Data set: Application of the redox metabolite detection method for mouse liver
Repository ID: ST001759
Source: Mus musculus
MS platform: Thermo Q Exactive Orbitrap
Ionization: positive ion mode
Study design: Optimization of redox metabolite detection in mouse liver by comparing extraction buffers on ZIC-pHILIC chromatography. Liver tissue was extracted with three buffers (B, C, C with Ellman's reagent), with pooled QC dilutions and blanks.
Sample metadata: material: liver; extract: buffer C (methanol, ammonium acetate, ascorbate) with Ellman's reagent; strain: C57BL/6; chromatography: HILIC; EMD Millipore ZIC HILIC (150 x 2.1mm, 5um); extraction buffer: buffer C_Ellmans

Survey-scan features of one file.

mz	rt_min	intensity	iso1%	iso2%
628.550	3.16	8.7e4	-	-
380.241	3.16	8.2e4	-	-
298.346	3.16	7.7e4	-	-
304.248	3.16	7.7e4	-	-
851.787	3.16	7.5e4	-	-
808.737	3.16	7.5e4	-	-
170.118	3.16	6.4e4	-	-
182.190	3.16	6.0e4	-	-
172.141	3.16	5.9e4	-	-
268.104	3.16	5.6e4	-	-
153.091	3.16	4.9e4	-	-
127.112	3.16	4.7e4	-	-
83.060	3.19	2.1e5	-	-
492.405	3.19	1.3e5	-	-
119.060	3.19	1.0e5	-	-
350.326	3.19	9.9e4	-	-
122.048	3.19	8.0e4	-	-
234.185	3.19	7.6e4	-	-
142.123	3.19	7.6e4	-	-
148.025	3.19	6.5e4	-	-
111.055	3.19	6.4e4	-	-
364.342	3.19	6.1e4	-	-
250.188	3.19	5.5e4	-	-
768.705	3.19	5.1e4	-	-
80.049	3.21	2.3e5	-	-
904.830	3.21	1.9e5	-	-
573.491	3.21	1.6e5	-	-
78.034	3.21	1.4e5	-	-
358.980	3.21	1.3e5	-	-
600.519	3.21	1.0e5	48	-
297.058	3.21	9.8e4	-	-
253.083	3.21	8.2e4	-	-
684.612	3.21	7.9e4	-	-
86.060	3.21	7.8e4	-	-
258.170	3.21	7.3e4	-	-
244.190	3.21	7.0e4	-	-
288.039	3.21	6.0e4	-	-
200.968	3.21	5.2e4	-	-
476.322	3.21	5.1e4	-	-
84.620	3.21	5.1e4	-	-
170.092	3.24	2.3e5	-	-
166.097	3.24	1.1e5	-	-
435.300	3.24	8.4e4	-	-
372.066	3.24	7.9e4	-	-
213.160	3.24	7.6e4	-	-
404.128	3.24	7.6e4	-	-
864.798	3.24	7.5e4	-	-
117.102	3.24	7.4e4	-	-
140.118	3.24	7.2e4	-	-
838.782	3.24	6.9e4	-	-
388.394	3.24	6.6e4	-	-
712.644	3.24	5.5e4	-	-
137.082	3.24	5.4e4	-	-
156.138	3.24	5.3e4	-	-
123.064	3.26	2.4e5	-	-
136.039	3.26	2.4e5	-	-
244.154	3.26	9.7e4	-	-
415.211	3.26	9.2e4	-	-
101.096	3.26	9.2e4	-	-
150.038	3.26	8.9e4	-	-
165.113	3.26	8.5e4	-	-
117.959	3.26	8.2e4	-	-
823.756	3.26	7.8e4	-	-
177.066	3.26	7.4e4	-	-
127.087	3.26	7.1e4	-	-
162.058	3.26	6.9e4	-	-
216.979	3.26	6.6e4	-	-
432.238	3.26	5.4e4	-	-
123.020	3.29	1.8e5	-	-
448.290	3.29	1.8e5	-	-
302.196	3.29	1.4e5	-	-
460.269	3.29	1.1e5	-	-
97.991	3.29	9.8e4	-	-
327.252	3.29	8.9e4	-	-
240.106	3.29	8.9e4	-	-
900.800	3.29	8.2e4	-	-
766.690	3.29	7.9e4	-	-
116.071	3.29	6.8e4	-	-
174.992	3.29	6.7e4	-	-
708.486	3.29	6.5e4	-	-
169.133	3.29	6.5e4	-	-
326.378	3.29	6.4e4	-	-
879.818	3.29	6.3e4	-	-
526.178	3.29	5.3e4	-	-
902.816	3.31	2.3e5	-	-
930.847	3.31	1.7e5	-	-
848.768	3.31	9.8e4	-	-
875.788	3.31	7.2e4	-	-
141.066	3.31	6.8e4	-	-
472.339	3.31	5.6e4	-	-
167.093	3.31	5.4e4	-	-
111.092	3.31	5.4e4	-	-
97.076	3.31	4.4e4	-	-
472.915	3.34	1.8e5	-	-
188.092	3.34	1.7e5	-	-
290.159	3.34	1.6e5	-	-
161.092	3.34	1.3e5	-	-
178.123	3.34	1.3e5	-	-
146.081	3.34	1.3e5	-	-
850.783	3.34	1.3e5	-	-
822.753	3.34	1.2e5	-	-
461.168	3.34	7.2e4	-	-
538.163	3.34	6.9e4	-	-
128.070	3.34	6.6e4	-	-
341.397	3.34	5.4e4	-	-
251.090	3.36	2.0e5	-	-
203.139	3.36	1.3e5	-	-
192.087	3.36	1.1e5	-	-
656.581	3.36	1.0e5	-	-
451.265	3.36	8.4e4	-	-
820.737	3.36	7.2e4	-	-
90.091	3.36	6.0e4	-	-
169.170	3.36	5.5e4	-	-
374.063	3.36	5.4e4	-	-
73.076	3.36	5.1e4	-	-
252.123	3.36	4.6e4	-	-
533.388	3.36	4.2e4	-	-
144.065	3.39	1.7e5	-	-
290.196	3.39	6.2e4	-	-
369.351	3.39	5.5e4	-	-
139.087	3.39	3.6e4	-	-
235.169	3.41	8.6e4	-	-
810.752	3.41	6.2e4	-	-
852.796	3.41	4.6e4	-	-
309.227	3.41	4.1e4	-	-
427.116	3.44	2.8e5	20	-
269.095	3.44	2.2e5	-	-
414.095	3.44	1.1e5	-	-
371.315	3.44	1.1e5	-	-
149.082	3.44	4.5e4	-	-
139.050	3.46	2.1e5	-	-
878.876	3.46	1.4e5	29	-
214.984	3.46	1.4e5	-	-
326.207	3.46	8.2e4	-	-
846.752	3.46	5.0e4	-	-
87.400	3.46	3.9e4	-	-
440.943	3.49	8.9e4	-	-
241.154	3.49	5.7e4	-	-
150.027	3.49	5.1e4	-	-
422.338	3.49	4.6e4	-	-
226.144	3.51	1.7e5	-	-
233.149	3.51	1.5e5	-	-
410.940	3.51	1.3e5	-	-
836.914	3.51	1.3e5	-	-
140.082	3.51	8.8e4	-	-
279.133	3.51	6.4e4	-	-
232.075	3.51	6.2e4	-	-
544.340	3.51	5.2e4	-	-
382.207	3.51	5.0e4	-	-
200.968	3.51	4.3e4	-	-
128.082	3.51	3.9e4	-	-
256.073	3.51	3.8e4	-	-
354.124	3.51	3.5e4	-	-
846.904	3.54	2.5e5	36	25
229.154	3.54	2.0e5	-	-
121.040	3.54	2.0e5	-	-
253.118	3.54	7.7e4	-	-
234.077	3.54	5.7e4	-	-
158.986	3.54	4.8e4	-	-
182.190	3.54	4.7e4	-	-
510.311	3.54	4.6e4	-	-
125.096	3.56	1.7e5	-	-
205.017	3.56	1.5e5	-	-
147.076	3.56	7.9e4	-	-
449.969	3.56	7.2e4	-	-
445.945	3.56	6.9e4	-	-
84.509	3.56	5.3e4	-	-
355.284	3.56	5.1e4	-	-
758.220	3.56	5.1e4	-	-
294.145	3.56	4.7e4	-	-
74.097	3.56	4.1e4	-	-
792.552	3.56	3.8e4	-	-
149.060	3.56	3.7e4	-	-
156.040	3.59	2.6e5	-	-
199.046	3.59	9.1e4	-	-
708.487	3.59	5.0e4	-	-
459.975	3.59	4.6e4	-	-
308.279	3.59	4.0e4	-	-
403.232	3.61	1.7e5	-	-
208.021	3.61	4.0e4	-	-
239.175	3.63	1.2e5	-	-
364.196	3.63	4.5e4	-	-
164.971	3.63	4.2e4	-	-
200.165	3.63	3.7e4	-	-
262.165	3.63	3.5e4	-	-
220.182	3.63	3.3e4	-	-
167.081	3.66	1.4e5	-	-
231.134	3.66	7.6e4	-	-
180.982	3.66	6.5e4	-	-
143.107	3.66	5.6e4	-	-
234.134	3.66	4.6e4	-	-
418.932	3.66	4.1e4	-	-
269.226	3.66	4.0e4	-	-
159.138	3.66	4.0e4	-	-
370.432	3.66	3.2e4	-	-
319.138	3.68	1.5e5	-	-
392.287	3.68	1.4e5	-	-
306.111	3.68	9.4e4	-	-
418.950	3.68	6.3e4	-	-
149.071	3.68	5.4e4	-	-
99.055	3.68	4.6e4	-	-
354.285	3.68	3.7e4	-	-
178.986	3.71	1.5e5	-	-
830.901	3.71	8.1e4	-	-
169.134	3.71	3.5e4	-	-
795.725	3.71	3.3e4	-	-
173.165	3.73	3.7e4	-	-
154.061	3.73	3.5e4	-	-
142.086	3.76	1.7e5	-	-
448.349	3.76	3.9e4	-	-
422.337	3.76	3.7e4	-	-
332.999	3.76	3.4e4	-	-
297.144	3.78	1.2e5	-	-
265.179	3.78	3.9e4	-	-
107.070	3.78	3.7e4	-	-
291.253	3.78	3.6e4	-	-
203.184	3.78	3.4e4	-	-
329.159	3.78	3.3e4	-	-
177.055	3.78	3.2e4	-	-
431.129	3.78	3.1e4	-	-
157.134	3.78	3.0e4	-	-
232.145	3.80	1.6e5	-	-
240.102	3.80	1.6e5	-	-
232.142	3.80	1.3e5	-	-
113.071	3.80	1.1e5	-	-
232.170	3.80	5.2e4	-	-
251.047	3.80	5.0e4	-	-
169.170	3.80	3.8e4	-	-
421.321	3.80	3.6e4	-	-
333.300	3.80	3.5e4	-	-
181.014	3.80	3.0e4	-	-
158.081	3.80	3.0e4	-	-
823.756	3.83	3.6e4	-	-
168.065	3.83	3.5e4	-	-
101.060	3.83	3.5e4	-	-
280.162	3.83	3.3e4	-	-
332.206	3.83	3.2e4	-	-
206.067	3.85	3.4e4	-	-
152.082	3.85	2.8e4	-	-
85.028	3.88	7.8e4	-	-
191.128	3.88	3.2e4	-	-
118.123	3.90	1.0e5	-	-
173.081	3.90	6.1e4	-	-
144.102	3.90	4.0e4	-	-
90.091	3.90	3.4e4	-	-
332.005	3.90	3.3e4	-	-
372.319	3.90	2.5e4	-	-
414.029	3.93	1.4e5	-	-
396.979	3.93	8.7e4	-	-
233.174	3.93	3.7e4	-	-
132.102	3.93	3.5e4	-	-
414.236	3.95	4.3e4	-	-
138.055	3.98	4.2e4	-	-
169.122	3.98	3.3e4	-	-
491.983	4.00	2.1e5	-	-
89.997	4.00	3.6e4	-	-
139.112	4.00	3.4e4	-	-
489.362	4.00	3.1e4	-	-
402.131	4.00	2.7e4	-	-
212.102	4.02	2.5e5	-	-
418.126	4.02	3.8e4	-	-
463.147	4.02	3.7e4	-	-
665.465	4.02	3.5e4	-	-
415.973	4.02	2.7e4	-	-
103.500	4.05	5.2e4	-	-
758.221	4.05	3.5e4	-	-
253.180	4.05	3.4e4	-	-
293.104	4.05	3.3e4	-	-
337.030	4.07	8.7e4	-	-
444.032	4.07	8.1e4	-	-
417.997	4.07	6.0e4	-	-
336.023	4.07	4.2e4	-	-
294.100	4.10	1.1e5	-	-
191.111	4.10	3.8e4	-	-
130.050	4.12	3.6e4	-	-
141.091	4.12	3.6e4	-	-
115.075	4.12	3.5e4	-	-
425.364	4.12	3.2e4	-	-
189.123	4.15	2.6e5	13	-
730.166	4.15	9.6e4	-	-
588.447	4.15	5.2e4	-	-
369.351	4.15	4.3e4	-	-
124.039	4.15	4.1e4	-	-
155.118	4.15	3.8e4	-	-
611.184	4.15	3.5e4	-	-
269.101	4.17	1.7e5	-	-
90.548	4.17	5.7e4	-	-
516.980	4.17	4.9e4	-	-
269.160	4.17	4.7e4	-	-
252.123	4.17	4.2e4	-	-
99.055	4.17	4.1e4	-	-
125.107	4.17	4.1e4	-	-
90.546	4.17	3.6e4	-	-
348.238	4.17	3.5e4	-	-
123.117	4.17	2.9e4	-	-
357.282	4.17	2.8e4	-	-
219.134	4.20	2.2e5	-	-
398.977	4.20	1.0e5	-	-
475.953	4.20	9.9e4	-	-
214.091	4.20	6.9e4	-	-
173.119	4.20	3.9e4	-	-
229.235	4.20	3.3e4	-	-
251.077	4.22	2.1e5	-	-
489.398	4.22	1.7e5	-	-
245.113	4.22	9.3e4	-	-
425.287	4.22	4.8e4	-	-
459.975	4.22	4.5e4	-	-
153.091	4.22	4.3e4	-	-
84.509	4.22	3.2e4	-	-
332.999	4.22	2.9e4	-	-
260.160	4.24	1.9e5	-	-
409.183	4.24	1.4e5	-	-
850.784	4.24	1.0e5	-	-
199.108	4.24	5.4e4	-	-
160.133	4.24	5.4e4	-	-
220.107	4.24	4.4e4	-	-
118.086	4.24	4.0e4	-	-
241.082	4.24	3.0e4	-	-
275.015	4.27	9.0e4	-	-
401.114	4.27	6.9e4	-	-
220.113	4.27	5.4e4	-	-
450.933	4.27	5.3e4	-	-
157.097	4.27	5.2e4	-	-
244.190	4.27	5.0e4	-	-
73.076	4.27	4.1e4	-	-
167.986	4.27	3.9e4	-	-
90.091	4.27	3.7e4	-	-
763.593	4.27	3.2e4	-	-
191.068	4.29	3.8e4	-	-
194.175	4.29	3.4e4	-	-
488.301	4.29	3.2e4	-	-
347.102	4.32	2.7e5	-	-
202.107	4.32	1.4e5	-	-
262.176	4.32	5.2e4	-	-
112.051	4.32	5.1e4	-	-
496.939	4.32	4.5e4	-	-
712.644	4.32	4.5e4	-	-
200.968	4.32	4.2e4	-	-
215.103	4.32	4.2e4	-	-
184.002	4.32	3.9e4	-	-
404.236	4.32	3.9e4	-	-
237.170	4.32	3.7e4	-	-
112.076	4.32	3.6e4	-	-
520.436	4.32	3.6e4	-	-
221.139	4.32	3.1e4	-	-
852.888	4.34	7.2e4	-	-
137.082	4.34	4.8e4	-	-
804.552	4.34	4.5e4	-	-
472.340	4.34	4.5e4	-	-
258.108	4.34	3.7e4	-	-
203.184	4.34	3.3e4	-	-
904.831	4.37	1.4e5	-	-
879.818	4.37	4.6e4	-	-
833.587	4.37	4.6e4	-	-
274.165	4.37	4.6e4	-	-
111.092	4.37	4.4e4	-	-
533.388	4.37	3.8e4	-	-
191.128	4.37	3.8e4	-	-
836.914	4.39	2.3e5	38	27
877.804	4.39	1.0e5	-	-
822.754	4.39	8.9e4	57	-
476.394	4.39	8.0e4	-	-
836.768	4.39	6.3e4	62	-
824.768	4.39	6.2e4	-	-
216.979	4.39	5.7e4	-	-
240.142	4.39	5.6e4	-	-
184.097	4.39	5.6e4	-	-
190.050	4.39	5.5e4	-	-
852.797	4.39	4.2e4	-	-
601.523	4.39	4.0e4	-	-
630.049	4.39	4.0e4	-	-
316.150	4.39	3.9e4	-	-
493.408	4.39	3.9e4	-	-
130.050	4.39	3.8e4	-	-
489.361	4.39	3.4e4	-	-
355.117	4.39	3.3e4	-	-
242.099	4.42	9.9e4	-	-
796.737	4.42	5.7e4	-	-
474.009	4.42	4.9e4	-	-
604.907	4.42	4.1e4	-	-
155.154	4.42	3.8e4	-	-
152.082	4.42	3.8e4	-	-
838.782	4.42	3.6e4	-	-
312.191	4.44	7.4e4	-	-
74.097	4.44	6.1e4	-	-
285.200	4.44	3.0e4	-	-
126.066	4.47	6.1e4	-	-
246.145	4.47	5.5e4	-	-
297.181	4.47	4.3e4	-	-
654.566	4.47	3.9e4	-	-
169.122	4.47	3.5e4	-	-
211.169	4.47	3.3e4	-	-
143.082	4.49	1.8e5	-	-
930.848	4.49	1.1e5	68	-
794.722	4.49	5.4e4	-	-
115.075	4.49	3.9e4	-	-
208.191	4.49	3.5e4	-	-
289.055	4.52	2.2e5	-	-
157.170	4.52	2.1e5	-	-
214.984	4.52	1.4e5	-	-
